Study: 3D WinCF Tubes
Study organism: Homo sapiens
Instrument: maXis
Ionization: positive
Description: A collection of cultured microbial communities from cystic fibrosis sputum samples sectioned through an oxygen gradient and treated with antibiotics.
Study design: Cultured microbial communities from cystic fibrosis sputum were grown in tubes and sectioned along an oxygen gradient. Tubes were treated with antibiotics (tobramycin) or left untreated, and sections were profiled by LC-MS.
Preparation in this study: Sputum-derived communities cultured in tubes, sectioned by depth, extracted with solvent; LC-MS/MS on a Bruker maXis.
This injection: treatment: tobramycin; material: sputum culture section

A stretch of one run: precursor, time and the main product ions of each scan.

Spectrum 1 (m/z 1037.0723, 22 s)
112.893;0.02,116.070;1.00,117.073;0.12,118.081;0.05,147.116;0.04,171.054;0.02,174.041;0.03,185.073;0.04,187.118;0.02,198.091;0.02,214.060;0.05,250.957;0.02,699.780;0.02,922.006;0.43,923.006;0.18,923.997;0.05

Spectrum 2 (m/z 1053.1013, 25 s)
86.096;0.05,121.062;0.05,129.051;0.04,130.089;0.03,131.091;0.05,132.101;0.12,133.104;0.06,136.060;0.04,190.011;0.10,675.433;0.05,849.257;0.05,917.875;0.04,922.009;1.00,923.015;0.32,923.111;0.06,923.448;0.05,923.921;0.04,924.021;0.09

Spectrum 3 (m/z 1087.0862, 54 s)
166.083;0.16,167.089;0.05,168.037;0.03,204.045;0.04,922.008;1.00,922.209;0.04,923.014;0.28,923.118;0.03,924.017;0.08,943.975;0.03

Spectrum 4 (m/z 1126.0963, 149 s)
96.929;0.10,100.877;0.07,146.058;0.08,147.107;0.07,188.071;0.60,189.071;0.12,204.769;0.10,205.097;1.00,206.097;0.14,207.114;0.07,227.091;0.11,265.033;0.08,781.898;0.07,884.767;0.09,921.125;0.07,922.009;0.14,925.032;0.07,944.022;0.08

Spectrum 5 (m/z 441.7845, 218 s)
120.082;0.15,125.093;0.14,186.124;0.14,187.145;0.27,197.133;0.23,211.107;0.14,211.142;0.15,216.123;0.21,217.152;0.13,227.177;0.13,229.155;1.00,230.152;0.14,334.759;0.15,340.105;0.13,340.956;0.13,362.717;0.14,370.107;0.15,406.671;0.14

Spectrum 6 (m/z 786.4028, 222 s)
116.066;0.13,161.098;0.13,174.039;0.13,183.107;0.12,195.112;0.24,203.101;0.16,204.106;0.14,229.159;0.12,245.183;0.12,300.154;1.00,320.127;0.12,398.800;0.13,469.248;0.16,510.295;0.14,511.300;0.16,584.293;0.13,654.890;0.12,675.262;0.15

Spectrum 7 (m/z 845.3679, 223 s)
213.086;0.15,214.104;0.15,230.110;0.21,313.155;0.14,341.144;0.63,342.144;0.13,405.177;0.15,470.186;0.78,471.192;0.29,551.243;0.13,617.252;0.13,619.243;0.14,635.268;1.00,636.274;0.46,680.291;0.33,712.372;0.12,808.008;0.12,845.369;0.12

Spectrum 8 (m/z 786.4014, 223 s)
130.094;0.10,155.077;0.20,183.142;0.10,195.114;0.20,203.098;0.20,244.095;0.12,277.117;0.23,277.149;0.10,300.155;1.00,301.159;0.35,301.229;0.14,340.255;0.11,343.165;0.12,359.179;0.12,374.174;0.12,409.258;0.11,487.242;0.18,511.301;0.10

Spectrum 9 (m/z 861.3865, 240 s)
80.948;0.11,187.118;0.11,243.108;0.10,407.995;0.11,413.122;0.12,494.976;0.13,615.349;0.10,627.335;0.10,685.534;0.09,693.536;0.10,698.270;0.10,699.464;0.12,764.233;0.09,846.201;0.10,850.398;0.09,850.630;0.12,853.352;0.10,861.382;1.00

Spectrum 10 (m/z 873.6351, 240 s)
120.080;0.09,445.536;0.12,548.240;0.07,645.048;0.08,691.862;0.08,722.179;0.07,735.396;0.08,738.699;0.09,826.717;0.08,843.136;0.12,850.625;0.10,851.953;0.09,854.263;0.10,868.897;0.07,871.884;0.71,872.011;0.08,872.133;1.00,873.644;0.16

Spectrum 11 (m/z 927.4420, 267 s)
103.130;0.08,112.083;0.09,120.990;0.08,355.121;0.07,369.163;0.08,477.314;0.07,514.262;0.08,599.359;0.07,677.972;0.07,700.427;0.08,726.078;0.08,756.368;0.07,794.325;0.07,798.370;0.07,923.008;1.00,924.014;0.16,925.008;0.08,927.434;0.16

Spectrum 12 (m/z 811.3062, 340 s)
184.075;0.06,184.114;0.04,225.115;0.03,346.661;0.03,367.213;0.03,407.116;0.03,409.158;0.08,410.166;0.04,420.859;0.04,424.840;0.04,425.137;1.00,425.195;0.07,426.142;0.29,426.214;0.03,427.137;0.12,492.966;0.03,608.842;0.04,722.910;0.04
